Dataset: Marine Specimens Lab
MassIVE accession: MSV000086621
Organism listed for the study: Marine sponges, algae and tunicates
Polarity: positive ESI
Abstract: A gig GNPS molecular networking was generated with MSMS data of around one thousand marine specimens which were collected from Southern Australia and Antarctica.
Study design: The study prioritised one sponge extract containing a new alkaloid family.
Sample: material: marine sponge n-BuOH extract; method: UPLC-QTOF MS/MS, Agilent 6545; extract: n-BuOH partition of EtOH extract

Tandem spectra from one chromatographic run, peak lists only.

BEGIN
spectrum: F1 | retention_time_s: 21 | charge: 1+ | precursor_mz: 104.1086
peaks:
49.9998 / 57, 51.0084 / 360, 52.0121 / 120, 53.0235 / 154, 58.0480 / 999,
59.0520 / 133, 60.0621 / 39, 62.0678 / 77, 74.8987 / 59
END

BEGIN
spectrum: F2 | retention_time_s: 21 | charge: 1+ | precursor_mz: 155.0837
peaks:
54.0602 / 58, 54.0720 / 72, 55.0560 / 101, 64.9594 / 39, 68.0820 / 601,
77.0736 / 70, 78.9874 / 41, 82.1049 / 110, 95.1043 / 349, 96.1083 / 114,
97.1179 / 40, 109.1259 / 999, 110.1357 / 94, 111.1427 / 89
END

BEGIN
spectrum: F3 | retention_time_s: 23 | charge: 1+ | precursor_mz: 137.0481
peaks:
51.0073 / 120, 53.0217 / 130, 55.0124 / 999, 58.9423 / 100, 60.9679 / 347,
64.9938 / 331, 65.0189 / 189, 65.9999 / 140, 67.0075 / 261, 82.0140 / 216,
92.0192 / 191, 92.9805 / 158, 94.0342 / 106, 109.9992 / 97
END

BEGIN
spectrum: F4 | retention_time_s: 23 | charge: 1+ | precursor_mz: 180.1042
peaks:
66.0117 / 60, 70.0434 / 60, 77.0145 / 105, 79.0303 / 100, 82.0380 / 82,
93.0275 / 60, 95.0466 / 64, 106.0331 / 514, 107.0372 / 139, 108.0343 / 81,
120.0429 / 627, 121.0505 / 999, 122.0545 / 78, 134.0551 / 86
END

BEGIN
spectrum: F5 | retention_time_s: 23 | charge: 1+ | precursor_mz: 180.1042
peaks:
55.0480 / 80, 56.9588 / 108, 77.0290 / 288, 79.0456 / 421, 81.0341 / 96,
81.0468 / 154, 82.0554 / 100, 93.0199 / 81, 106.0513 / 706, 107.0580 / 284,
109.0580 / 80, 120.0672 / 758, 121.0740 / 999, 122.0799 / 132
END

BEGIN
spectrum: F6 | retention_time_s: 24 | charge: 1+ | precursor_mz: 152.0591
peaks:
53.0035 / 388, 54.0074 / 90, 55.0180 / 999, 65.0013 / 165, 80.0122 / 239,
80.0403 / 92, 82.0285 / 90, 90.8886 / 84, 92.9965 / 100, 95.0459 / 94,
107.0227 / 78, 109.0616 / 174, 110.0216 / 133, 135.0159 / 174
END

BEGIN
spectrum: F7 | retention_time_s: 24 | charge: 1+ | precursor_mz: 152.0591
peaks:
53.0067 / 453, 55.0243 / 999, 57.0407 / 309, 68.0415 / 392, 69.0473 / 188,
70.0577 / 363, 80.0153 / 774, 82.0312 / 205, 90.8903 / 454, 94.0016 / 299,
95.0482 / 458, 107.0201 / 255, 109.0601 / 340, 110.0222 / 368
END

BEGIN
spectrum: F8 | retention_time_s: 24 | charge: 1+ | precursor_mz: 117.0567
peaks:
50.0088 / 114, 51.0161 / 67, 55.9291 / 343, 58.0580 / 999, 59.0680 / 86,
65.0307 / 84, 67.0186 / 125, 67.0336 / 97, 71.0028 / 152, 72.9287 / 405,
77.0034 / 99, 90.0310 / 127, 91.0418 / 110, 94.0321 / 134
END

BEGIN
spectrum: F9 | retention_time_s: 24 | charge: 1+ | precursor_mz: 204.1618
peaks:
55.0494 / 404, 57.0285 / 999, 58.0311 / 56, 58.0593 / 322, 60.0734 / 214,
71.0065 / 436, 71.0400 / 53, 85.0552 / 62, 94.0671 / 62, 95.0579 / 100,
117.0441 / 60, 132.0673 / 193, 146.0429 / 54, 171.0474 / 54
END

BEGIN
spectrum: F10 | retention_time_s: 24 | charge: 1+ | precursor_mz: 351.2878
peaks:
56.0449 / 179, 58.0593 / 180, 59.0432 / 999, 60.0461 / 134, 82.0595 / 112,
84.0728 / 739, 85.0757 / 105, 86.0523 / 174, 98.0864 / 121, 100.0677 / 120,
102.0814 / 247, 142.1076 / 635, 143.1112 / 154, 160.1153 / 935
END

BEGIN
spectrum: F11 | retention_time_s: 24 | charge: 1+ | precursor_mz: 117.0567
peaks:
55.9287 / 114, 58.0603 / 999, 59.0657 / 34, 65.0071 / 49, 67.0210 / 55,
72.9299 / 141, 74.9135 / 50, 93.0469 / 41
END

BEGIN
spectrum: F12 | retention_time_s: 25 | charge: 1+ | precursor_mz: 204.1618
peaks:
53.0290 / 137, 55.0435 / 366, 57.0219 / 999, 60.0694 / 107, 71.0015 / 278,
96.0287 / 116, 107.0625 / 120, 116.0930 / 124, 117.0429 / 126, 118.0528 / 107,
119.0597 / 141, 131.0577 / 109, 132.0711 / 127, 133.0710 / 102
END

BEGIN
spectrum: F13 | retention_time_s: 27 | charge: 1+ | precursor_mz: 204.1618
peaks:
55.0481 / 115, 57.0278 / 100, 58.0607 / 226, 59.0433 / 82, 59.0670 / 83,
60.0746 / 451, 61.0763 / 145, 70.9351 / 111, 71.0431 / 999, 72.0381 / 98,
72.0463 / 93, 95.0523 / 110, 99.0384 / 189, 175.0542 / 93
END

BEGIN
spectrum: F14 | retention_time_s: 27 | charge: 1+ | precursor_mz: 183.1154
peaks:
56.0447 / 116, 68.0440 / 350, 69.0439 / 37, 70.0587 / 59, 72.0386 / 49,
81.0144 / 39, 95.0535 / 256, 96.0603 / 40, 109.0696 / 999, 110.0761 / 560,
111.0842 / 35, 137.0632 / 36, 143.0851 / 31, 155.0698 / 55
END

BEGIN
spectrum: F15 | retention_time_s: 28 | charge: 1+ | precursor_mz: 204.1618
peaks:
54.9872 / 222, 57.0130 / 268, 60.0485 / 281, 67.0215 / 285, 69.0009 / 338,
71.0184 / 999, 71.0350 / 169, 72.0205 / 191, 82.0297 / 208, 106.0274 / 308,
118.0231 / 167, 160.0699 / 247, 162.0162 / 207, 178.0522 / 315
END

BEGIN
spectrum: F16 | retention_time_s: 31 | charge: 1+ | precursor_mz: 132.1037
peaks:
51.0209 / 127, 55.0161 / 64, 55.9322 / 44, 56.0110 / 39, 56.0467 / 52,
56.9404 / 85, 57.9321 / 50, 58.0634 / 999, 59.0643 / 49, 60.0795 / 41,
63.9937 / 49, 72.9348 / 167, 77.0369 / 80, 78.0389 / 58
END

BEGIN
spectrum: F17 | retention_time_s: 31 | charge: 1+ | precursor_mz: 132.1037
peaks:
53.0109 / 44, 53.0343 / 44, 55.9280 / 175, 56.9367 / 168, 56.9575 / 56,
58.0597 / 999, 65.0322 / 91, 66.0429 / 55, 72.9298 / 206, 73.0216 / 46,
77.0308 / 73, 89.0310 / 75, 92.0420 / 59, 130.0592 / 53
END

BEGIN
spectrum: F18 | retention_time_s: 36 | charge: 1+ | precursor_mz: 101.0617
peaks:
51.0217 / 999, 52.0258 / 254, 55.0515 / 128, 72.9375 / 43, 74.9180 / 208,
76.0319 / 258, 77.0362 / 331
END

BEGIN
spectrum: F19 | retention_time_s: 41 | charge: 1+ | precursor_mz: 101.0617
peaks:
51.0223 / 267, 53.0316 / 201, 55.9337 / 999, 57.9396 / 48, 58.0667 / 351,
58.9310 / 128, 72.9375 / 674, 74.0112 / 31, 74.9206 / 79, 76.9327 / 96,
77.0367 / 306
END

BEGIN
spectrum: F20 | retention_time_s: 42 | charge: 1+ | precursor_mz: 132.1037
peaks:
51.0227 / 60, 55.9342 / 153, 55.9566 / 53, 56.9414 / 51, 58.0647 / 999,
59.0682 / 89, 67.0471 / 36, 72.9359 / 69, 77.0378 / 178, 79.0439 / 36,
80.0556 / 63, 89.0347 / 37, 89.9435 / 38, 117.0589 / 91
END

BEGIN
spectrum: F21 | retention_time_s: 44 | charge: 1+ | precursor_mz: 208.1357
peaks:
79.0205 / 41, 106.0274 / 190, 107.0380 / 36, 120.0432 / 227, 121.0513 / 999,
122.0544 / 136, 123.0583 / 47, 134.0569 / 34, 180.0619 / 131
END

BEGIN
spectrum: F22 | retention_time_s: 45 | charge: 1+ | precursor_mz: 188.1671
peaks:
54.9865 / 65, 55.0232 / 999, 59.0191 / 167, 60.0497 / 219, 67.0216 / 93,
68.0163 / 98, 79.0211 / 86, 83.0154 / 136, 91.0173 / 163, 95.8783 / 117,
109.9957 / 65, 117.0054 / 82, 128.9932 / 66, 172.0686 / 68
END

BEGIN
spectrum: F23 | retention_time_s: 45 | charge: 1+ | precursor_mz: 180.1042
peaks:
49.9855 / 34, 65.0091 / 55, 77.0040 / 74, 78.0117 / 42, 79.0202 / 172,
80.0249 / 37, 93.0224 / 199, 106.0286 / 675, 107.0339 / 99, 119.0318 / 34,
120.0445 / 583, 121.0505 / 999, 122.0497 / 48, 162.8561 / 35
END

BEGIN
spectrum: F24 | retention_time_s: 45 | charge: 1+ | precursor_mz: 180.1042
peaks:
77.0045 / 282, 79.0200 / 321, 80.0259 / 72, 91.0189 / 66, 92.0128 / 50,
93.0344 / 49, 94.0304 / 143, 105.0189 / 55, 106.0294 / 999, 107.0344 / 162,
120.0439 / 646, 121.0510 / 944, 122.0522 / 49, 134.0609 / 85
END

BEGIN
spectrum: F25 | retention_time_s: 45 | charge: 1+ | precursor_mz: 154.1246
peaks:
53.0083 / 400, 54.0140 / 379, 55.0240 / 686, 56.0182 / 999, 60.9549 / 732,
67.0074 / 355, 67.0233 / 666, 79.0217 / 380, 81.0338 / 971, 81.9232 / 323,
82.0308 / 777, 90.8667 / 772, 91.0184 / 369, 108.9088 / 383
END

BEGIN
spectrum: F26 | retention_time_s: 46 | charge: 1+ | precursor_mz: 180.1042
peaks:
77.0044 / 145, 77.9965 / 52, 78.0121 / 40, 79.0209 / 172, 80.0283 / 37,
106.0287 / 414, 107.0333 / 81, 117.0221 / 33, 120.0420 / 644, 121.0508 / 999,
122.0538 / 99, 134.0599 / 90
END

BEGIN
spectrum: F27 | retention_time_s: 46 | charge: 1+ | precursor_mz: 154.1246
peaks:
50.9923 / 999, 51.9103 / 345, 57.0019 / 491, 60.9055 / 313, 64.8923 / 567,
68.0182 / 665, 74.8991 / 318, 76.8946 / 261, 78.9674 / 291, 79.0162 / 661,
90.8669 / 450, 91.0173 / 756, 116.0224 / 420, 124.9990 / 400
END

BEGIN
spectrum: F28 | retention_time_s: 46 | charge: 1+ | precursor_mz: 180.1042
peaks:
50.9942 / 66, 65.0103 / 71, 79.0204 / 250, 91.0217 / 84, 93.0242 / 128,
93.0352 / 67, 106.0285 / 805, 107.0307 / 176, 109.0417 / 59, 120.0429 / 482,
121.0508 / 999, 122.0542 / 183, 133.0425 / 65, 134.0606 / 128
END

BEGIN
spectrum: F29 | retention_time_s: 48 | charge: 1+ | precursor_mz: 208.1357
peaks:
54.9866 / 40, 55.0240 / 32, 59.0172 / 39, 79.0203 / 100, 92.0130 / 43,
94.0300 / 37, 99.9670 / 41, 106.0272 / 249, 107.0368 / 52, 109.0377 / 45,
120.0414 / 227, 121.0502 / 999, 122.0517 / 88, 180.0608 / 77
END

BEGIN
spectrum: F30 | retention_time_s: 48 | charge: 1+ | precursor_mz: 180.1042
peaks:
51.9774 / 98, 68.0174 / 80, 71.9169 / 90, 77.0069 / 231, 79.0196 / 283,
81.0229 / 152, 92.0164 / 111, 94.0336 / 94, 106.0276 / 565, 106.9072 / 88,
107.0351 / 240, 120.0419 / 640, 121.0509 / 999, 122.0536 / 192
END

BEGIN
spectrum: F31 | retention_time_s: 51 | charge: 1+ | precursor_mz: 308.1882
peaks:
93.0686 / 69, 94.0635 / 999, 95.0674 / 52, 104.1088 / 66, 108.0898 / 58,
123.0684 / 65, 123.0807 / 81, 131.9501 / 48, 136.0730 / 391, 137.0766 / 48,
143.0811 / 55, 179.0598 / 49, 234.1461 / 303, 235.1469 / 78
END

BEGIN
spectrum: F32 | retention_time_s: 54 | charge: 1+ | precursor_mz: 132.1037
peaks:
51.0203 / 39, 54.0350 / 49, 55.0152 / 52, 55.9330 / 71, 56.9402 / 115,
58.0637 / 999, 59.0705 / 89, 63.0201 / 33, 66.0332 / 73, 77.0352 / 62,
78.0358 / 70, 91.0534 / 109, 115.0580 / 51, 117.0554 / 55
END

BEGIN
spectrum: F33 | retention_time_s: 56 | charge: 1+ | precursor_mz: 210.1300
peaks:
70.0666 / 211, 82.0618 / 150, 115.0529 / 183, 118.0640 / 119, 128.0607 / 155,
141.0693 / 999, 143.0828 / 91, 152.0559 / 109, 167.0739 / 120, 168.0782 / 220,
169.0868 / 747, 194.0990 / 199, 195.0972 / 151, 210.1283 / 106
END

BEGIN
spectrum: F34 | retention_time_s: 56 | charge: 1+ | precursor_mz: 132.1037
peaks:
51.0220 / 249, 53.9369 / 56, 56.9413 / 88, 56.9620 / 35, 58.0646 / 999,
59.0735 / 101, 72.9354 / 37, 77.0379 / 656, 79.0527 / 137, 89.0374 / 45,
91.0519 / 91, 107.0546 / 35, 116.0551 / 49, 117.0565 / 52
END

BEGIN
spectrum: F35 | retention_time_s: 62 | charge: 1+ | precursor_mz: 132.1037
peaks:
51.0191 / 109, 52.0261 / 95, 53.0317 / 51, 55.9298 / 123, 56.0440 / 48,
56.9379 / 63, 57.9287 / 53, 58.0614 / 999, 59.0679 / 213, 63.9958 / 62,
72.9335 / 75, 77.0318 / 80, 78.0286 / 63, 80.0527 / 55
END

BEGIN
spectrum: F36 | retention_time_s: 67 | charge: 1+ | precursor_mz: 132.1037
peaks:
54.9472 / 34, 55.9339 / 213, 58.0656 / 999, 63.0242 / 66, 64.0171 / 38,
65.0382 / 32, 66.0351 / 32, 67.0196 / 44, 77.0372 / 201, 78.0401 / 48,
80.0469 / 47, 90.0480 / 53, 91.0540 / 94, 116.0579 / 40
END

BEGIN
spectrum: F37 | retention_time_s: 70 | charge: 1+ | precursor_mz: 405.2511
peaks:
85.0666 / 327, 107.0849 / 315, 136.0747 / 999, 150.0933 / 617, 162.0907 / 287,
164.0995 / 287, 200.0135 / 326, 202.1294 / 339, 260.2023 / 887, 269.1699 / 485,
278.2068 / 421, 286.1768 / 500, 304.1870 / 400, 314.2070 / 328
END

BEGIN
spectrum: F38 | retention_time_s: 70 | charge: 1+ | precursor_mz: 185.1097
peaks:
65.0382 / 40, 67.0409 / 42, 91.0520 / 51, 115.0518 / 109, 143.0697 / 49,
156.0664 / 49, 157.0857 / 78, 160.0912 / 70, 168.0663 / 170, 169.0755 / 999,
170.0787 / 188, 172.1091 / 99, 183.0903 / 186, 185.1060 / 72
END

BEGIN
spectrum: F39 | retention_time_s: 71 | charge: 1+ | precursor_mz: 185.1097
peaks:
78.0318 / 49, 91.0535 / 54, 96.0655 / 44, 115.0498 / 46, 131.0580 / 81,
143.0712 / 102, 155.0603 / 115, 156.0796 / 58, 157.0870 / 102, 168.0646 / 68,
169.0739 / 999, 170.0828 / 154, 172.1087 / 226, 183.0899 / 195
END

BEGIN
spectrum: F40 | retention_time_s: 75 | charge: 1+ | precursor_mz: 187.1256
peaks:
116.9912 / 144, 117.0064 / 102, 118.0149 / 97, 130.0102 / 71, 131.0078 / 285,
133.0214 / 115, 144.0162 / 268, 145.0237 / 999, 146.0294 / 390, 157.0206 / 243,
159.0366 / 87, 171.0401 / 131, 172.0455 / 90, 185.0536 / 77
END

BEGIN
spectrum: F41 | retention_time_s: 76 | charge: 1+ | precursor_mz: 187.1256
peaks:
64.9929 / 63, 91.0062 / 92, 117.0046 / 61, 118.0150 / 90, 131.0096 / 269,
132.0155 / 55, 133.0220 / 59, 144.0147 / 239, 145.0235 / 999, 146.0285 / 203,
157.0218 / 401, 159.0351 / 95, 172.0407 / 99, 185.0502 / 71
END

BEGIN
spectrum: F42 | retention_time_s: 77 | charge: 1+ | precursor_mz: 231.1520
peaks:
145.0751 / 40, 156.0651 / 47, 157.0741 / 42, 158.0804 / 39, 169.0747 / 78,
170.0809 / 66, 171.0894 / 112, 172.0976 / 37, 185.1060 / 999, 186.1094 / 214
END

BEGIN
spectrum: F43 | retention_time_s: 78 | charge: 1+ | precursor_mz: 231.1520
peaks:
169.0242 / 40, 170.0307 / 73, 171.0387 / 100, 185.0540 / 999, 186.0577 / 172
END

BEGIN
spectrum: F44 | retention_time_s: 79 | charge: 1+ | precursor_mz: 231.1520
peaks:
70.0639 / 39, 104.0482 / 63, 120.0753 / 43, 145.0789 / 45, 158.0854 / 63,
169.0717 / 64, 170.0806 / 33, 171.0900 / 137, 185.1052 / 999, 186.1096 / 200,
187.1106 / 78
END

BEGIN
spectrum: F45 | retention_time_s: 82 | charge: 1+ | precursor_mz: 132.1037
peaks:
51.0219 / 124, 54.0292 / 46, 55.9307 / 60, 56.9390 / 41, 58.0377 / 36,
58.0623 / 999, 59.0690 / 35, 65.0355 / 205, 71.9261 / 58, 77.0351 / 387,
78.0314 / 52, 79.0504 / 52, 91.0496 / 199, 115.0547 / 58
END

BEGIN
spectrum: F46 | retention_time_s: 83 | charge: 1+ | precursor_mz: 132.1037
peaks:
50.9840 / 85, 52.9736 / 80, 58.0251 / 999, 64.9959 / 83, 72.8918 / 36,
76.9940 / 122, 88.9920 / 46, 91.0067 / 126, 104.9828 / 42, 115.0059 / 36,
117.0175 / 45
END

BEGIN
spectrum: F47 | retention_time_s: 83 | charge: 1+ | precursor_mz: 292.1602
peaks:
55.0136 / 999, 56.0188 / 65, 57.0277 / 85, 67.0104 / 165, 69.0271 / 257,
69.9856 / 90, 79.0103 / 51, 81.9998 / 47, 83.0395 / 263, 93.0224 / 92,
109.0532 / 81, 111.0321 / 63, 151.0684 / 65, 206.0964 / 46
END

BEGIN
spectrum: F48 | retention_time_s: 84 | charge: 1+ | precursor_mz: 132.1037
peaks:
50.9839 / 106, 55.9918 / 75, 56.9014 / 61, 58.0239 / 999, 59.0322 / 88,
64.9966 / 67, 72.9864 / 33, 76.9938 / 186, 77.9882 / 46, 79.0066 / 45,
88.9881 / 32, 91.0112 / 37, 103.0037 / 35, 104.0002 / 33
END

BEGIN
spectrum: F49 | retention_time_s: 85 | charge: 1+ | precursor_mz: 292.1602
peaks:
55.0153 / 999, 56.0196 / 161, 67.0123 / 319, 69.0266 / 335, 69.9856 / 377,
81.0267 / 332, 83.0080 / 266, 83.0409 / 493, 91.0097 / 214, 107.0395 / 216,
122.0147 / 198, 125.9716 / 191, 136.0479 / 220, 152.0112 / 160
END

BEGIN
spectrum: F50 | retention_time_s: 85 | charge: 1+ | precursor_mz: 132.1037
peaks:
51.0220 / 76, 58.0640 / 999, 59.0732 / 32, 72.9382 / 38, 77.0376 / 173,
78.0435 / 48, 91.0521 / 100
END

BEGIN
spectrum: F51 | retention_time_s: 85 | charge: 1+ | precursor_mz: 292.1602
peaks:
55.0484 / 999, 57.0652 / 95, 67.0481 / 145, 69.0620 / 500, 70.0233 / 166,
70.0644 / 97, 83.0774 / 361, 88.0319 / 101, 91.0453 / 98, 118.0576 / 134,
122.0739 / 127, 126.0126 / 184, 126.0440 / 121, 140.0991 / 107
END

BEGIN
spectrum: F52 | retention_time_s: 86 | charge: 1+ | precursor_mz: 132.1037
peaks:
51.0175 / 112, 58.0596 / 999, 59.0631 / 144, 64.0210 / 39, 65.0312 / 110,
77.0304 / 130, 78.0388 / 134, 91.0473 / 58, 92.0552 / 49, 104.0435 / 32,
115.0453 / 42
END

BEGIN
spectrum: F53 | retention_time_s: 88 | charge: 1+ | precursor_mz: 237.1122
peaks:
66.0423 / 324, 67.0496 / 636, 77.0348 / 799, 82.0614 / 432, 83.9599 / 999,
95.0814 / 829, 107.0318 / 529, 107.0811 / 550, 111.1103 / 823, 117.0116 / 842,
124.9631 / 315, 125.0988 / 964, 135.0334 / 811, 137.1001 / 688
END

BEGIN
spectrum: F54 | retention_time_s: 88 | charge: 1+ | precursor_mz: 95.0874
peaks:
51.0200 / 919, 52.0240 / 70, 55.0488 / 397, 56.0496 / 107, 65.0349 / 125,
77.0360 / 999, 78.0358 / 191, 79.0501 / 206
END

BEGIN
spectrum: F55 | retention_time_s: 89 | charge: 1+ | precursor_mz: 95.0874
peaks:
49.9751 / 180, 50.9839 / 602, 52.9973 / 601, 53.9943 / 597, 55.0147 / 343,
55.8932 / 475, 56.9241 / 76, 65.9946 / 271, 76.9958 / 999, 79.0112 / 155
END

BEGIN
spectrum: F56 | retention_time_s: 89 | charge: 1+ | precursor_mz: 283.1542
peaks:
67.0128 / 467, 71.0020 / 536, 91.0090 / 351, 95.0018 / 324, 98.0171 / 506,
105.0234 / 999, 107.0134 / 310, 109.0494 / 632, 110.0502 / 329, 122.0062 / 333,
144.9968 / 284, 146.9902 / 446, 189.0480 / 390, 214.0258 / 302
END

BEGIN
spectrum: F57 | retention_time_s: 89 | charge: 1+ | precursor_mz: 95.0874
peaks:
50.9857 / 999, 51.9935 / 130, 53.0009 / 233, 54.9784 / 55, 55.0171 / 347,
56.0167 / 85, 76.9955 / 417, 77.9902 / 188, 77.9992 / 201, 79.0080 / 268
END

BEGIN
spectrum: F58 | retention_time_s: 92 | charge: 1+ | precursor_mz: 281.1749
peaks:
55.0123 / 152, 62.9657 / 109, 68.9897 / 185, 71.0262 / 152, 91.0065 / 999,
96.0353 / 121, 110.0458 / 94, 117.0212 / 228, 119.0235 / 140, 135.0481 / 106,
158.0168 / 122, 160.0521 / 173, 214.0271 / 107, 254.0255 / 97
END

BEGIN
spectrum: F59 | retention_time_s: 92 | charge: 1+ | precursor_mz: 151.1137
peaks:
50.9836 / 299, 56.9383 / 324, 64.9967 / 794, 67.0116 / 999, 69.0258 / 418,
72.8946 / 146, 76.9930 / 892, 79.9825 / 159, 81.0245 / 405, 83.0135 / 210,
91.0114 / 404, 94.0197 / 164, 108.0326 / 208, 109.0130 / 142
END

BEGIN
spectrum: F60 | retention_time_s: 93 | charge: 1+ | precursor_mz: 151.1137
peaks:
55.0135 / 334, 64.9962 / 865, 67.0109 / 999, 68.0134 / 192, 68.9871 / 98,
69.0275 / 137, 76.9953 / 333, 79.0080 / 155, 81.0233 / 109, 81.0763 / 121,
82.0056 / 108, 91.0063 / 100, 93.9925 / 113, 104.0126 / 98
END

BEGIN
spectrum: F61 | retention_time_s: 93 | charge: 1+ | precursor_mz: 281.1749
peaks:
91.0079 / 722, 93.0227 / 281, 97.9656 / 98, 106.9849 / 313, 110.9955 / 163,
120.9979 / 999, 125.9930 / 162, 135.0016 / 452, 163.0361 / 122, 172.0142 / 353,
176.9842 / 270, 208.8982 / 102, 235.0152 / 211, 266.0964 / 321
END

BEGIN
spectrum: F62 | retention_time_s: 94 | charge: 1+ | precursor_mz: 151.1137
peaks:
52.9997 / 260, 55.0134 / 222, 55.8964 / 120, 64.9963 / 455, 66.0012 / 200,
67.0113 / 654, 69.0246 / 101, 76.9941 / 999, 77.9921 / 109, 79.0079 / 411,
93.0222 / 170, 107.0004 / 173, 115.0035 / 79, 123.0422 / 69
END

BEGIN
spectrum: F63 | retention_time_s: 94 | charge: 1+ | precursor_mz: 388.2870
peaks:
55.0175 / 284, 67.0154 / 179, 70.0256 / 188, 79.0136 / 178, 91.0102 / 297,
97.0589 / 158, 107.0382 / 238, 112.0674 / 999, 125.0727 / 209, 131.0395 / 164,
136.0645 / 221, 138.0808 / 415, 148.0630 / 161, 150.0822 / 161
END

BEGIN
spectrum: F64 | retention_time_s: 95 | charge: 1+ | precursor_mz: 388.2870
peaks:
55.0181 / 451, 67.0160 / 152, 84.0417 / 151, 91.0121 / 159, 93.0284 / 199,
105.0278 / 208, 110.0545 / 221, 112.0677 / 999, 119.0419 / 210, 131.0451 / 193,
138.0818 / 490, 148.0645 / 174, 150.0828 / 244, 192.1254 / 228
END

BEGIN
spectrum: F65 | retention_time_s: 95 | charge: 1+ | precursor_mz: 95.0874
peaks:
49.9801 / 77, 50.9883 / 999, 51.9925 / 147, 53.0048 / 384, 53.9924 / 198,
55.0195 / 425, 76.9997 / 234
END

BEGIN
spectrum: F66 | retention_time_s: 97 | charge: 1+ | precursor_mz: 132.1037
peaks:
50.9832 / 80, 58.0236 / 999, 59.0261 / 91, 60.0369 / 61, 64.9962 / 68,
76.9948 / 391, 77.9977 / 79, 79.0086 / 64, 91.0072 / 214, 92.9952 / 38,
103.8553 / 59, 115.0030 / 87, 118.0073 / 60
END

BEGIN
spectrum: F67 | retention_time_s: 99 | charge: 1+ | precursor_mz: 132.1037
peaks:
50.9840 / 63, 55.0155 / 42, 57.8922 / 47, 58.0252 / 999, 59.0271 / 104,
64.9962 / 67, 76.9952 / 261, 78.0025 / 65, 91.0059 / 45, 105.0182 / 35,
115.0043 / 33, 118.0179 / 40
END

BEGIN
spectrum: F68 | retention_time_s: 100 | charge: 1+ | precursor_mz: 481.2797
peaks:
52.9601 / 268, 56.9932 / 274, 134.0534 / 265, 377.1767 / 277, 389.2155 / 784,
407.1881 / 822, 408.1928 / 402, 419.2277 / 752, 420.2336 / 455, 421.2384 / 287,
433.2096 / 484, 451.2176 / 999, 452.2210 / 377, 463.2165 / 510
END

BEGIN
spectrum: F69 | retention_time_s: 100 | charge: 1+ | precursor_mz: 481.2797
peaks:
69.0255 / 403, 81.0245 / 496, 137.9990 / 361, 145.0284 / 410, 188.0528 / 303,
206.0667 / 301, 389.2154 / 999, 390.2258 / 465, 407.1847 / 763, 419.2228 / 324,
433.2100 / 638, 451.2150 / 759, 452.2233 / 560, 463.2200 / 554
END

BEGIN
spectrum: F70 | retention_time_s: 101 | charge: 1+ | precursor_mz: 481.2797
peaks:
102.0042 / 388, 135.0271 / 440, 377.1785 / 658, 389.2101 / 990, 407.1924 / 513,
419.2310 / 564, 420.2296 / 491, 433.2067 / 666, 434.2223 / 382, 435.2171 / 389,
445.2063 / 343, 451.2166 / 999, 452.2260 / 340, 463.2255 / 412
END

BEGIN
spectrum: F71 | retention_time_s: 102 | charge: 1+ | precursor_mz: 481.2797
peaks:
54.0009 / 178, 85.0305 / 227, 208.0572 / 185, 287.0962 / 189, 389.2111 / 805,
390.2176 / 181, 405.2086 / 184, 407.1850 / 200, 419.2281 / 544, 420.2292 / 252,
433.2054 / 392, 451.2194 / 999, 452.2151 / 208, 463.2188 / 370
END

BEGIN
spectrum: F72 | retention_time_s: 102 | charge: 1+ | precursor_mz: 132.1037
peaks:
50.9830 / 163, 52.9996 / 101, 57.0179 / 32, 58.0247 / 999, 59.0262 / 33,
60.0382 / 50, 64.9975 / 121, 76.9945 / 160, 79.0075 / 80, 79.8948 / 58,
91.0077 / 163, 103.0031 / 32, 115.0007 / 32, 117.0196 / 54
END

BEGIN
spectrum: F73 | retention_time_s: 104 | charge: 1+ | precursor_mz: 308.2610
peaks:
54.9786 / 188, 55.0157 / 999, 57.0302 / 197, 57.9907 / 176, 67.0125 / 318,
69.0270 / 271, 79.0087 / 203, 80.0063 / 244, 81.0251 / 301, 82.0204 / 901,
83.0215 / 180, 93.0240 / 180, 94.0192 / 299, 105.0214 / 232
END

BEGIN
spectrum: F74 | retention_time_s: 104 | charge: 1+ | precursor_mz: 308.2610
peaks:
55.0138 / 613, 57.0292 / 213, 58.0258 / 213, 60.0049 / 190, 67.0107 / 350,
69.0264 / 529, 79.0087 / 245, 81.0243 / 338, 82.0199 / 999, 83.0248 / 285,
91.0071 / 290, 94.0193 / 581, 96.0293 / 156, 135.0278 / 195
END

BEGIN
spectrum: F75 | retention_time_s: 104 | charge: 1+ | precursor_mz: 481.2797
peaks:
101.0086 / 137, 281.0798 / 269, 371.1978 / 153, 377.1742 / 234, 389.2133 / 487,
390.2150 / 173, 407.1912 / 890, 419.2253 / 999, 420.2285 / 167, 433.2111 / 177,
451.2233 / 546, 452.2229 / 355, 463.2199 / 165, 466.2314 / 170
END

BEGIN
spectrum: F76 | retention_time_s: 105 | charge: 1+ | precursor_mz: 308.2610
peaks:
55.0136 / 374, 57.0284 / 246, 67.0116 / 342, 69.0266 / 283, 76.9935 / 130,
80.0036 / 164, 81.0230 / 116, 82.0194 / 999, 83.0366 / 72, 91.0072 / 84,
92.0018 / 72, 94.0179 / 214, 108.0318 / 82, 109.0504 / 72
END

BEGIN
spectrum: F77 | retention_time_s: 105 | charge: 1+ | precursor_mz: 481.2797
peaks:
56.9920 / 245, 70.0178 / 218, 99.0319 / 271, 107.0341 / 219, 179.0514 / 256,
389.2110 / 371, 390.2227 / 291, 401.2209 / 252, 419.2259 / 999, 421.2414 / 219,
422.2448 / 238, 451.2176 / 520, 452.2161 / 327, 463.2188 / 342
END

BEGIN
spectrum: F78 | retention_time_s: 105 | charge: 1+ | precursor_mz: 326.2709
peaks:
54.9762 / 158, 55.0130 / 582, 57.0287 / 379, 60.0031 / 155, 67.0098 / 234,
69.0264 / 343, 76.9909 / 147, 79.0082 / 143, 81.0238 / 174, 82.0189 / 999,
91.0084 / 259, 94.0160 / 287, 105.0204 / 221, 121.0128 / 153
END

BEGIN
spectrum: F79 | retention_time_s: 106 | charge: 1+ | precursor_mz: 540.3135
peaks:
69.0272 / 155, 70.0215 / 73, 95.0397 / 49, 109.0501 / 92, 111.0295 / 48,
111.0690 / 54, 127.9897 / 123, 133.0541 / 52, 139.0602 / 50, 140.9958 / 98,
184.9848 / 58, 202.0107 / 999, 203.0133 / 61, 204.0041 / 63
END

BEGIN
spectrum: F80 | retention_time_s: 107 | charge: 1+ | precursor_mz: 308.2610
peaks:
55.0137 / 802, 56.0134 / 483, 57.0282 / 323, 67.0118 / 999, 69.0273 / 497,
79.0066 / 393, 81.0245 / 579, 82.0184 / 541, 83.0402 / 667, 93.0220 / 507,
94.0168 / 720, 95.0248 / 293, 110.0077 / 537, 113.0290 / 442
END

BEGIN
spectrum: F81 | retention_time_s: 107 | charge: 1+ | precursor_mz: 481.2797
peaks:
81.0249 / 492, 105.0173 / 314, 112.9897 / 286, 232.0467 / 270, 259.0403 / 395,
389.2123 / 671, 401.2115 / 340, 407.1905 / 651, 419.2239 / 999, 420.2305 / 470,
433.2055 / 316, 446.2095 / 267, 463.2198 / 500, 465.2267 / 336
END

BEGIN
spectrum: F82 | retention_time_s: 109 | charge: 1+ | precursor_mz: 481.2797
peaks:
84.0325 / 115, 85.0179 / 154, 127.9852 / 119, 133.0478 / 119, 235.0646 / 119,
261.0073 / 135, 401.2226 / 265, 402.2280 / 171, 407.1934 / 402, 419.2304 / 320,
433.2031 / 117, 445.2157 / 183, 463.2199 / 999, 465.2384 / 140
END

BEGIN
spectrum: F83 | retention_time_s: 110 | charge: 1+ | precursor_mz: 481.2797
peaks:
82.0197 / 226, 92.9843 / 181, 95.0047 / 245, 133.0514 / 172, 155.0278 / 199,
231.0471 / 267, 401.2141 / 434, 403.2356 / 165, 407.1939 / 192, 419.2332 / 484,
446.2128 / 182, 463.2206 / 999, 464.2195 / 248, 465.2360 / 192
END

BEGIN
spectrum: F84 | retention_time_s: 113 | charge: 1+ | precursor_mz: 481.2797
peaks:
55.0131 / 250, 184.0155 / 185, 249.0917 / 166, 261.0893 / 190, 281.0804 / 384,
389.1786 / 173, 401.2188 / 261, 402.2172 / 185, 407.1906 / 402, 419.2289 / 242,
421.2400 / 201, 445.2073 / 221, 463.2234 / 999, 464.2194 / 448
END

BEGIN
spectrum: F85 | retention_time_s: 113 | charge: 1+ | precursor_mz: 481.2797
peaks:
109.0499 / 237, 133.0136 / 202, 136.0702 / 232, 197.0242 / 178, 261.0916 / 334,
267.0935 / 203, 279.1085 / 186, 401.2171 / 310, 407.1883 / 534, 419.2311 / 322,
420.2253 / 260, 463.2226 / 999, 464.2245 / 396, 481.2836 / 220
END

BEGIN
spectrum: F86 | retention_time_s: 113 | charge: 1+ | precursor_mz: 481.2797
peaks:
121.0482 / 251, 127.9859 / 407, 130.0118 / 228, 161.0390 / 339, 282.0821 / 298,
311.1024 / 231, 389.1773 / 240, 401.2119 / 317, 407.1939 / 339, 419.2242 / 607,
420.2312 / 325, 445.2105 / 286, 463.2162 / 999, 464.2274 / 322
END

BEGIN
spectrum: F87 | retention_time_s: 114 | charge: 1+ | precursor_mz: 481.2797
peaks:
91.0065 / 356, 95.0381 / 367, 98.0117 / 350, 106.0261 / 342, 126.9777 / 356,
252.0726 / 376, 389.1740 / 475, 407.1862 / 478, 419.2291 / 627, 420.2248 / 584,
427.1946 / 677, 463.2206 / 999, 464.2246 / 761, 465.2377 / 309
END

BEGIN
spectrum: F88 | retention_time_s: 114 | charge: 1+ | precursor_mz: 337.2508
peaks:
57.0291 / 297, 71.9999 / 175, 86.9956 / 180, 88.0295 / 244, 96.0405 / 178,
107.0353 / 347, 134.0313 / 268, 137.0202 / 203, 151.0344 / 262, 163.0574 / 999,
176.0706 / 194, 182.0985 / 350, 207.0969 / 330, 219.0943 / 223
END

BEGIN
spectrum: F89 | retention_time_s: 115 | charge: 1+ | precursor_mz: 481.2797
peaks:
68.9515 / 361, 80.0032 / 356, 91.0068 / 380, 94.9995 / 449, 105.0238 / 442,
121.0483 / 574, 152.9497 / 397, 174.0396 / 522, 385.1725 / 370, 407.1935 / 646,
419.2226 / 999, 446.2404 / 392, 463.2198 / 985, 464.2188 / 521
END

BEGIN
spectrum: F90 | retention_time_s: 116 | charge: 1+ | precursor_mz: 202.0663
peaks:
53.9952 / 375, 68.0066 / 999, 70.0218 / 358, 70.9512 / 268, 80.9992 / 444,
83.0151 / 509, 85.9599 / 446, 95.0105 / 322, 96.0213 / 454, 97.9567 / 332,
99.9755 / 355, 112.9676 / 321, 126.9824 / 620, 127.9871 / 671
END

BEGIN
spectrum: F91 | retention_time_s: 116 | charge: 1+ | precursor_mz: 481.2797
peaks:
81.0246 / 302, 109.0499 / 568, 135.0626 / 492, 149.0455 / 374, 201.0702 / 329,
240.0277 / 341, 281.0834 / 999, 349.1400 / 501, 401.2286 / 296, 407.1983 / 355,
408.1965 / 338, 419.2286 / 420, 463.2187 / 618, 464.2241 / 288
END
